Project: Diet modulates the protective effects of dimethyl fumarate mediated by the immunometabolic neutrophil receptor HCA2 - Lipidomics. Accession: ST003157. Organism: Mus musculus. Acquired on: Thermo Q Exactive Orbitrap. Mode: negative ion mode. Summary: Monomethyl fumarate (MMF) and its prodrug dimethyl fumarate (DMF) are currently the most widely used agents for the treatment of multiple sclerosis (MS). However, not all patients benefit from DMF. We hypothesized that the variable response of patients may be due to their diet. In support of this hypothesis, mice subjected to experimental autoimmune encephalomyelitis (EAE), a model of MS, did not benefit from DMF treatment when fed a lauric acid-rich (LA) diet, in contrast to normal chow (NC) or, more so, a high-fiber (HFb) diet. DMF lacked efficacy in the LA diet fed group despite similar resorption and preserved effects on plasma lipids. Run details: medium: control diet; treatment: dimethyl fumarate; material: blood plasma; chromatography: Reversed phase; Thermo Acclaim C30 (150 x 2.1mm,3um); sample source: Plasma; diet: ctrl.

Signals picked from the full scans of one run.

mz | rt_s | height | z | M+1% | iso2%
1446.1008 | 430 | 1.7e5 | 1 | 112 | -
735.5216 | 430 | 1.6e5 | 1 | 44 | -
843.5028 | 430 | 1.6e5 | - | - | -
1221.4621 | 430 | 1.4e5 | 1 | 62 | -
1289.4482 | 430 | 1.4e5 | 1 | 47 | -
1685.0711 | 430 | 1.4e5 | 1 | 103 | -
1650.0655 | 430 | 1.2e5 | 1 | 84 | 64
939.4852 | 430 | 1.2e5 | 1 | 62 | -
1618.0858 | 430 | 1.2e5 | - | - | -
759.5686 | 430 | 1.1e5 | - | - | -
557.4570 | 430 | 1.1e5 | - | - | -
1007.4711 | 430 | 1.0e5 | - | - | -
963.5280 | 430 | 9.6e4 | 1 | 55 | -
842.5554 | 430 | 9.6e4 | 1 | 60 | -
1719.0527 | 430 | 9.6e4 | - | - | -
871.4950 | 430 | 9.1e4 | 1 | 80 | -
810.5296 | 430 | 8.8e4 | - | - | -
1357.4341 | 430 | 8.6e4 | - | - | -
1099.5020 | 430 | 7.5e4 | 1 | 50 | -
828.5580 | 430 | 6.2e4 | - | - | -
1011.4803 | 430 | 5.5e4 | - | - | -
830.5267 | 430 | 5.2e4 | - | - | -
966.5016 | 430 | 4.8e4 | - | - | -
1044.5459 | 430 | 4.5e4 | - | - | -
1167.7012 | 432 | 6.8e5 | 1 | 67 | -
1474.8270 | 432 | 5.0e5 | 1 | 70 | 32
794.4985 | 432 | 4.8e5 | 1 | 47 | -
844.5128 | 432 | 2.8e5 | 1 | 49 | -
748.5142 | 432 | 2.2e5 | 1 | 41 | -
924.5763 | 432 | 1.2e5 | - | - | -
645.5102 | 432 | 9.7e4 | - | - | -
803.5089 | 432 | 9.7e4 | - | - | -
1167.4914 | 432 | 7.7e4 | 1 | 70 | -
1031.5156 | 432 | 7.6e4 | 1 | 47 | -
1211.4329 | 432 | 5.8e4 | - | - | -
1170.7112 | 432 | 5.4e4 | - | - | -
1034.4865 | 432 | 5.3e4 | - | - | -
763.5616 | 432 | 4.9e4 | - | - | -
1392.4441 | 432 | 4.8e4 | - | - | -
1077.4560 | 432 | 4.6e4 | - | - | -
1235.4786 | 432 | 4.6e4 | - | - | -
734.4777 | 432 | 4.5e4 | - | - | -
906.5039 | 432 | 4.4e4 | - | - | -
1151.7064 | 434 | 5.0e5 | 1 | 57 | 22
1127.7067 | 434 | 2.0e5 | 1 | 57 | 25
1473.8292 | 434 | 1.3e5 | - | - | -
1235.6881 | 434 | 1.2e5 | 1 | 91 | -
1542.8135 | 434 | 9.8e4 | 1 | 78 | -
1219.6932 | 434 | 9.6e4 | 1 | 83 | -
862.4872 | 434 | 8.2e4 | - | - | -
782.4967 | 434 | 6.8e4 | - | - | -
1287.6783 | 434 | 5.7e4 | - | - | -
678.4718 | 434 | 5.2e4 | - | - | -
582.4164 | 434 | 3.9e4 | - | - | -
866.5169 | 436 | 1.8e5 | 1 | 45 | -
1081.7010 | 436 | 1.7e5 | 1 | 59 | -
869.5203 | 436 | 1.4e5 | 1 | 57 | -
1002.4957 | 436 | 1.0e5 | 1 | 53 | -
1138.4727 | 436 | 5.7e4 | - | - | -
841.6450 | 436 | 4.8e4 | - | - | -
1195.6937 | 436 | 4.7e4 | - | - | -
670.5265 | 436 | 4.0e4 | - | - | -
736.4933 | 437 | 2.7e5 | 1 | 42 | -
934.5056 | 437 | 1.7e5 | 1 | 33 | -
1287.7435 | 437 | 1.3e5 | 1 | 57 | -
819.5137 | 437 | 1.2e5 | - | - | -
1396.7963 | 437 | 1.1e5 | 1 | 72 | -
830.4944 | 437 | 6.0e4 | - | - | -
1206.4599 | 437 | 5.9e4 | - | - | -
602.9136 | 437 | 5.1e4 | - | - | -
1711.0876 | 437 | 4.2e4 | - | - | -
630.4778 | 439 | 1.0e5 | 1 | 33 | -
1070.4842 | 439 | 8.9e4 | - | - | -
760.4927 | 441 | 7.5e5 | 1 | 47 | -
828.4808 | 441 | 1.3e5 | - | - | -
810.5053 | 441 | 1.2e5 | 1 | 64 | -
873.6710 | 441 | 1.1e5 | 1 | 75 | -
791.5332 | 441 | 9.6e4 | 1 | 60 | -
896.4690 | 441 | 7.2e4 | - | - | -
886.5440 | 441 | 6.6e4 | - | - | -
958.5284 | 441 | 5.8e4 | - | - | -
964.4549 | 441 | 5.6e4 | - | - | -
1231.4831 | 441 | 5.1e4 | - | - | -
1241.5440 | 441 | 4.0e4 | - | - | -
1078.5231 | 443 | 7.2e5 | 1 | 55 | 16
592.4346 | 443 | 7.1e5 | 1 | 33 | 6
818.5559 | 443 | 5.1e5 | 1 | 46 | 14
1146.5105 | 443 | 4.4e5 | 1 | 66 | 24
1214.4983 | 443 | 3.0e5 | 1 | 61 | 19
1282.4846 | 443 | 1.8e5 | 1 | 53 | -
864.5328 | 443 | 1.3e5 | 1 | 56 | -
1000.5066 | 443 | 1.2e5 | 1 | 74 | -
1418.4589 | 443 | 1.2e5 | 1 | 61 | -
1927.0565 | 443 | 1.1e5 | - | - | -
1092.5385 | 443 | 1.0e5 | - | - | -
932.5200 | 443 | 9.8e4 | 1 | 59 | -
891.5510 | 443 | 9.7e4 | - | - | -
1368.4442 | 443 | 9.0e4 | - | - | -
959.5369 | 443 | 8.9e4 | - | - | -
1160.5265 | 443 | 6.7e4 | 1 | 59 | -
